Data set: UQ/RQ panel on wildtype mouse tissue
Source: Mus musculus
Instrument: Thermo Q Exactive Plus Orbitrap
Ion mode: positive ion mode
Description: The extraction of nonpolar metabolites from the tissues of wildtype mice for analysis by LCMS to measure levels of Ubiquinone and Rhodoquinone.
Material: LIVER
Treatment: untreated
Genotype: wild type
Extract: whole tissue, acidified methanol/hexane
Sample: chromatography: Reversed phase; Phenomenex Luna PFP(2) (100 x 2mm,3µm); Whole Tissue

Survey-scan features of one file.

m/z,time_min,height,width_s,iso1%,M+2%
792.600,4.71,2.3e5,4,61,-
731.489,4.71,1.8e5,6,40,-
837.571,4.71,1.1e5,5,-,-
796.375,4.71,6.4e4,3,-,-
706.500,4.71,6.4e4,6,52,-
723.510,4.71,6.2e4,6,-,-
752.950,4.71,6.0e4,3,-,-
753.955,4.71,5.1e4,3,-,-
769.550,4.71,4.6e4,30,-,-
663.154,4.71,4.5e4,3,-,-
923.759,4.74,5.3e4,12,-,-
632.585,4.75,6.2e4,6,38,-
690.630,4.76,5.4e4,5,54,-
939.736,4.79,4.5e4,42,-,-
881.652,4.79,4.4e4,12,-,-
628.604,4.81,1.9e5,4,48,-
646.612,4.82,3.3e5,4,47,13
738.504,4.82,4.9e4,21,57,-
602.588,4.83,1.7e5,9,35,-
620.600,4.84,2.4e5,6,46,13
704.642,4.87,4.9e4,5,49,26
998.290,4.93,8.5e4,4,81,-
660.615,4.93,6.5e4,4,50,18
607.529,4.93,4.7e4,6,-,-
634.616,4.94,1.2e5,6,42,23
612.611,4.95,1.4e5,86,-,-
604.526,4.95,1.2e5,15,-,-
616.596,4.95,9.7e4,10,39,-
923.763,4.95,4.6e4,33,61,-
750.408,4.97,2.0e5,3,51,63
647.461,4.97,1.5e5,4,52,21
608.601,4.98,8.2e4,6,55,-
610.185,5.00,1.9e6,4,60,46
631.114,5.00,2.1e5,3,58,48
652.638,5.02,5.4e4,16,47,-
638.661,5.03,8.1e4,17,45,-
648.630,5.06,1.1e6,5,47,12
630.619,5.06,7.4e5,6,45,12
751.548,5.06,4.6e4,5,-,-
670.613,5.07,1.3e5,7,45,11
741.523,5.07,4.6e4,4,-,-
610.626,5.10,4.1e5,17,43,-
622.614,5.11,8.4e5,6,42,12
604.606,5.11,5.7e5,6,46,11
603.524,5.11,2.8e5,17,-,-
793.688,5.13,2.2e5,2,57,-
644.596,5.13,1.3e5,4,49,14
966.755,5.15,5.2e4,5,89,-
881.651,5.16,4.6e4,17,66,-
992.769,5.19,7.0e4,4,79,26
942.752,5.28,7.0e4,5,84,47
963.681,5.28,5.4e4,4,67,-
636.631,5.29,2.4e5,7,52,-
618.620,5.30,1.7e5,7,49,12
638.657,5.35,1.3e5,14,43,-
684.204,5.36,9.7e5,5,62,52
705.133,5.36,1.3e5,4,66,60
615.580,5.39,5.6e5,13,43,10
631.556,5.41,7.2e4,10,-,-
628.375,5.42,1.0e5,5,39,9
892.693,5.42,4.4e4,34,-,-
614.625,5.43,7.9e4,250,-,-
908.679,5.43,5.0e4,44,-,-
989.698,5.46,6.6e4,8,72,41
968.773,5.46,6.4e4,8,68,33
672.628,5.47,4.6e4,6,46,21
650.646,5.48,5.6e5,7,46,13
632.637,5.48,3.8e5,8,45,12
699.600,5.49,8.1e4,5,41,15
721.585,5.49,6.3e4,5,33,-
939.684,5.51,2.1e5,6,56,34
918.748,5.51,1.2e5,7,-,-
913.683,5.51,1.1e5,4,55,-
923.721,5.51,9.8e4,8,60,-
897.732,5.51,7.9e4,6,-,-
892.716,5.51,6.6e4,6,-,-
949.718,5.51,5.1e4,6,60,51
965.696,5.52,1.1e5,6,78,46
944.771,5.52,8.0e4,6,66,33
634.452,5.56,4.5e4,308,-,-
795.632,5.60,5.8e4,5,56,26
812.635,5.61,4.9e4,4,-,-
923.765,5.71,5.0e4,8,-,-
915.686,5.83,1.3e5,11,64,-
899.712,5.83,7.8e4,9,60,-
967.714,5.85,1.7e5,6,62,32
946.790,5.85,1.0e5,6,71,-
951.739,5.86,9.8e4,6,66,37
941.701,5.88,6.7e5,6,68,32
920.770,5.88,3.4e5,7,70,31
925.726,5.88,3.1e5,6,63,24
647.495,5.88,4.6e4,5,49,-
891.688,5.99,1.2e5,14,67,-
865.677,5.99,5.7e4,17,-,-
870.750,6.02,7.4e4,11,68,-
875.711,6.02,5.6e4,9,65,28
758.223,6.03,5.4e5,7,70,59
779.152,6.04,6.4e4,7,68,69
612.606,6.11,7.8e4,6,-,-
640.590,6.16,1.4e5,34,44,-
917.704,6.19,1.4e5,25,-,-
610.579,6.19,9.2e4,36,47,-
933.694,6.19,5.9e4,114,-,-
908.682,6.19,5.1e4,79,-,-
905.657,6.19,4.6e4,10,51,-
918.705,6.22,8.7e4,30,-,-
901.728,6.24,5.0e4,23,66,-
969.731,6.31,1.3e5,6,66,37
953.756,6.31,7.0e4,7,74,35
948.812,6.31,5.9e4,7,-,-
943.717,6.32,4.6e5,7,69,32
927.743,6.32,2.8e5,6,66,25
922.788,6.32,2.5e5,7,72,25
934.701,6.32,5.0e4,33,-,-
613.615,6.36,5.7e4,180,-,-
919.721,6.40,1.7e5,23,63,-
903.751,6.40,8.2e4,10,73,-
898.783,6.40,6.8e4,12,45,-
894.708,6.41,2.1e5,10,-,-
912.714,6.45,7.4e4,213,-,-
893.705,6.46,3.4e5,10,-,-
877.730,6.46,2.1e5,8,57,19
867.692,6.46,1.4e5,11,56,-
872.774,6.46,1.2e5,8,64,-
851.719,6.46,6.9e4,8,71,-
938.729,6.46,5.0e4,192,-,-
923.766,6.49,4.5e4,10,-,-
945.732,6.61,1.4e5,8,65,34
929.765,6.61,7.5e4,8,63,-
924.810,6.61,6.4e4,9,-,-
923.753,6.61,4.7e4,6,-,-
668.620,6.63,2.6e5,33,48,12
664.625,6.65,5.3e4,26,52,-
638.609,6.67,2.1e5,26,-,-
881.653,6.68,5.8e4,39,-,-
905.654,6.68,4.4e4,10,-,-
639.612,6.70,8.8e4,18,-,-
696.652,6.75,2.5e5,23,50,13
880.633,6.84,5.3e4,21,-,-
939.734,6.89,5.1e4,78,-,-
921.737,6.90,1.9e5,14,57,-
666.641,6.90,1.3e5,25,47,-
900.815,6.90,5.1e4,9,56,-
905.774,6.92,9.9e4,7,75,-
895.719,6.96,4.5e5,10,62,-
879.751,6.96,3.8e5,7,64,-
874.789,6.96,1.6e5,7,62,21
853.735,6.96,8.2e4,9,60,18
881.772,6.96,7.4e4,3,-,-
898.739,6.96,5.8e4,16,-,-
832.242,6.97,3.4e5,9,82,72
835.241,6.97,1.3e5,9,49,21
869.708,7.00,1.2e5,15,59,-
905.754,7.01,4.6e4,5,-,-
615.573,7.31,4.7e4,7,-,-
924.758,7.49,7.3e4,15,-,-
907.772,7.49,5.5e4,9,-,-
923.754,7.53,1.3e5,16,-,-
925.745,7.53,4.6e4,12,-,-
652.449,7.55,4.8e4,14,-,-
876.807,7.56,8.8e4,10,53,-
897.735,7.57,2.8e5,12,61,29
881.772,7.58,2.0e5,9,64,-
939.732,7.63,5.8e4,45,-,-
871.724,7.66,6.6e4,13,58,-
937.724,7.83,8.8e4,223,-,-
615.586,8.06,5.2e4,54,-,-
615.587,8.08,4.9e4,2,-,-
615.572,8.10,5.1e4,1,-,-
615.574,8.13,5.1e4,2,-,-
615.586,8.15,4.7e4,2,-,-
615.586,8.19,4.6e4,1,-,-
612.610,8.20,1.3e5,216,-,-
883.678,8.20,9.1e4,128,-,-
908.261,8.23,9.3e4,14,58,31
615.572,8.23,5.1e4,3,-,-
881.657,8.24,4.7e4,2,-,-
915.701,8.26,5.0e4,98,-,-
906.261,8.26,1.2e5,13,87,-
923.758,8.28,5.0e4,15,-,-
615.573,8.29,5.5e4,1,-,-
923.749,8.29,4.6e4,2,-,-
615.586,8.35,5.0e4,4,-,-
615.573,8.38,5.1e4,1,-,-
911.710,8.46,1.5e5,214,-,-
907.679,8.46,1.2e5,124,54,-
935.711,8.46,9.8e4,297,-,-
615.586,8.48,5.2e4,3,-,-
615.573,8.52,5.0e4,1,-,-
923.758,8.52,5.4e4,28,-,-
913.717,8.52,7.6e4,250,38,-
881.653,8.52,6.4e4,108,-,-
915.701,8.55,5.1e4,79,-,-
615.573,8.67,5.1e4,3,-,-
615.585,8.72,5.1e4,2,-,-
615.573,8.84,5.4e4,3,-,-
615.584,8.87,4.9e4,1,-,-
615.574,8.99,5.6e4,6,-,-
615.573,9.18,6.1e4,14,-,-
923.758,9.21,5.8e4,29,-,-
939.737,9.21,5.7e4,57,-,-
870.722,9.21,4.6e4,81,-,-
615.586,9.28,5.6e4,2,-,-
615.585,9.38,5.2e4,2,-,-
923.760,9.40,5.0e4,6,-,-
910.698,9.49,9.1e4,217,-,-
923.758,9.49,5.6e4,13,50,-
889.678,9.49,4.5e4,92,-,-
933.696,9.50,7.6e4,133,-,-
909.694,9.54,1.6e5,214,-,-
884.683,9.54,6.1e4,212,-,-
936.714,9.54,5.1e4,296,-,-
905.657,9.54,4.9e4,154,-,-
931.681,9.54,4.5e4,25,60,-
615.574,9.70,9.2e4,12,-,-
610.625,9.70,5.4e4,2,55,-
907.689,9.70,5.3e4,1,-,-
828.553,9.70,2.9e5,3,52,-
856.603,9.70,8.9e4,2,-,-
848.560,9.70,6.1e4,1,-,-
805.551,9.70,9.9e4,7,-,-
836.622,9.71,3.1e5,2,-,-
844.522,9.71,8.6e4,1,56,-
860.627,9.71,8.3e4,1,-,-
837.611,9.71,8.2e4,2,-,-
768.555,9.71,8.7e5,8,49,-
744.555,9.71,5.4e5,9,48,-
738.508,9.71,5.3e5,5,49,-
770.568,9.71,4.5e5,8,45,-
909.499,9.71,2.2e5,4,73,52
820.586,9.71,1.8e5,6,51,-
887.508,9.71,1.8e5,3,68,-
794.574,9.71,1.8e5,7,44,-
913.525,9.71,1.7e5,4,70,-
813.624,9.71,1.5e5,3,-,-
861.476,9.71,1.3e5,5,-,-
603.532,9.71,1.2e5,11,40,-
901.505,9.71,1.2e5,1,-,-
793.558,9.71,1.1e5,9,-,-
752.552,9.71,9.8e4,6,46,-
947.497,9.71,9.7e4,5,83,52
822.425,9.71,9.2e4,1,-,-
814.044,9.71,9.0e4,3,-,-
778.571,9.71,9.0e4,6,-,-
825.051,9.71,8.8e4,5,-,-
837.053,9.71,7.5e4,4,81,-
927.513,9.71,7.2e4,1,-,-
951.541,9.71,6.7e4,1,-,-
825.482,9.71,6.5e4,3,-,-
774.596,9.71,6.3e4,2,42,-
825.577,9.71,6.0e4,3,-,-
935.501,9.71,5.5e4,2,-,-
603.311,9.71,5.3e4,3,74,-
827.490,9.71,5.0e4,3,-,-
872.528,9.71,4.8e4,1,-,-
815.512,9.71,4.7e4,2,-,-
797.592,9.71,7.4e4,3,-,-
776.541,9.71,6.7e4,5,77,-
849.555,9.71,5.4e4,1,-,-
603.308,9.71,5.1e4,1,78,-
838.061,9.71,6.7e4,2,67,42
824.562,9.71,6.2e4,2,-,-
811.011,9.71,6.0e4,4,-,-
936.512,9.71,5.6e4,1,-,-
951.519,9.71,5.4e4,2,-,-
956.497,9.71,4.8e4,2,-,-
835.025,9.71,4.8e4,4,-,-
985.419,9.71,4.5e4,4,92,83
938.537,9.72,7.7e4,1,-,-
822.585,9.72,5.7e4,4,-,-
912.004,9.72,5.6e4,2,-,-
779.571,9.72,5.2e4,6,-,-
631.780,9.72,4.5e4,2,-,-
886.503,9.72,1.4e5,5,-,-
885.498,9.72,1.3e5,4,-,-
818.553,9.72,5.3e4,3,-,-
863.497,9.72,1.8e5,4,-,-
900.003,9.72,6.7e4,3,-,-
977.476,9.72,5.8e4,2,-,-
931.486,9.72,5.8e4,1,-,-
893.984,9.72,5.1e4,2,-,-
798.578,9.72,5.0e4,1,-,-
838.518,9.72,4.8e4,1,-,-
849.045,9.72,4.4e4,2,-,-
889.517,9.72,1.1e5,4,-,-
875.488,9.72,8.8e4,2,-,-
826.492,9.72,4.7e4,1,-,-
887.002,9.73,5.7e4,4,-,-
754.563,9.73,4.9e4,7,-,-
957.473,9.73,4.6e4,2,-,-
974.425,9.73,4.5e4,2,-,-
912.519,9.73,1.1e5,5,-,-
876.494,9.73,9.3e4,2,58,-
824.047,9.73,6.6e4,5,-,-
970.391,9.73,5.9e4,3,74,-
941.470,9.73,5.8e4,1,-,-
888.009,9.73,5.8e4,2,-,-
909.990,9.73,5.4e4,4,87,-
955.494,9.73,4.8e4,3,-,-
929.487,9.73,7.3e4,2,-,-
876.001,9.73,5.0e4,2,-,-
805.030,9.73,4.8e4,2,-,-
911.013,9.73,4.8e4,3,-,-
863.992,9.73,4.8e4,1,-,-
826.052,9.73,7.8e4,5,-,-
937.542,9.73,7.6e4,2,-,-
932.493,9.73,6.9e4,4,-,-
848.487,9.73,6.6e4,1,-,-
946.494,9.73,6.3e4,5,-,-
889.009,9.73,5.4e4,2,-,-
873.997,9.73,5.1e4,2,-,-
940.462,9.73,5.0e4,2,74,-
862.489,9.74,1.3e5,5,-,-
864.497,9.74,1.2e5,3,-,-
867.482,9.74,9.3e4,1,71,-
869.484,9.74,8.4e4,4,-,-
844.513,9.74,6.6e4,2,-,-
954.490,9.74,6.0e4,3,-,-
918.478,9.74,5.9e4,2,84,-
804.028,9.74,5.3e4,4,-,-
922.511,9.74,5.3e4,3,-,-
901.015,9.74,5.1e4,3,-,-
885.000,9.74,4.8e4,4,-,-
818.043,9.74,4.8e4,2,-,-
821.444,9.74,2.9e5,5,65,21
901.490,9.74,1.3e5,9,84,103
905.496,9.74,1.1e5,4,58,-
906.492,9.74,1.0e5,5,57,-
925.505,9.74,9.6e4,10,-,-
891.515,9.74,9.1e4,2,-,-
897.497,9.74,8.6e4,4,56,-
894.494,9.74,8.0e4,2,81,-
878.992,9.74,7.6e4,3,168,-
865.983,9.74,6.8e4,3,141,-
803.514,9.74,6.1e4,1,-,-
882.985,9.74,6.0e4,2,137,-
934.515,9.74,5.9e4,5,-,-
801.041,9.74,5.9e4,6,-,-
902.986,9.74,5.8e4,2,-,-
852.977,9.74,5.2e4,1,-,-
854.986,9.74,5.1e4,4,-,-
846.465,9.74,5.1e4,1,-,-
886.002,9.74,5.0e4,4,-,-
923.983,9.74,4.9e4,3,-,-
855.992,9.74,4.9e4,4,-,-
824.466,9.74,4.6e4,1,-,-
899.475,9.74,1.4e5,9,-,-
877.480,9.74,1.3e5,6,85,97
908.500,9.74,1.2e5,5,-,-
880.491,9.74,1.2e5,3,54,-
926.493,9.74,1.1e5,3,-,-
904.490,9.74,1.1e5,4,-,-
930.502,9.74,8.8e4,3,-,-
860.463,9.74,8.7e4,5,-,-
928.491,9.74,8.4e4,5,87,-
923.502,9.74,8.3e4,6,-,-
855.464,9.74,7.9e4,3,-,-
864.982,9.74,7.1e4,1,-,-
871.483,9.74,6.9e4,3,82,99
816.028,9.74,6.4e4,5,-,-
850.492,9.74,6.4e4,3,59,-
875.992,9.74,6.3e4,2,-,-
890.990,9.74,6.1e4,1,-,-
891.998,9.74,6.1e4,3,157,-
904.994,9.74,5.9e4,4,-,-
612.600,9.74,5.6e4,2,-,-
889.994,9.74,5.5e4,2,-,-
862.986,9.74,5.4e4,3,-,-
853.972,9.74,5.4e4,2,-,-
888.996,9.74,5.3e4,3,-,-
861.980,9.74,5.3e4,3,-,-
863.976,9.74,5.1e4,2,-,-
870.997,9.74,5.0e4,4,84,86
917.992,9.74,4.7e4,1,-,-
913.999,9.74,4.7e4,2,-,-
909.009,9.74,4.6e4,2,-,-
853.471,9.74,1.1e5,8,-,-
927.499,9.74,1.1e5,4,-,-
890.501,9.74,1.0e5,3,-,-
893.480,9.74,9.9e4,3,-,-
851.467,9.74,8.9e4,12,-,-
915.489,9.74,7.6e4,2,-,-
946.482,9.74,6.4e4,2,-,-
815.035,9.74,6.0e4,3,-,-
827.057,9.74,5.9e4,3,-,-
869.990,9.74,5.0e4,3,-,-
903.001,9.74,4.9e4,3,-,-
612.609,9.74,4.8e4,2,-,-
882.493,9.75,9.3e4,5,88,100
859.444,9.75,9.1e4,4,-,-
848.478,9.75,6.3e4,1,-,-
856.988,9.75,5.2e4,4,-,-
791.010,9.75,4.6e4,3,-,-
813.636,9.75,1.2e5,1,-,-
875.474,9.75,1.0e5,10,-,-
892.485,9.75,8.5e4,2,56,-
802.501,9.75,6.2e4,3,-,-
849.489,9.75,6.1e4,2,-,-
826.571,9.75,5.8e4,2,-,-
791.018,9.75,5.2e4,3,-,-
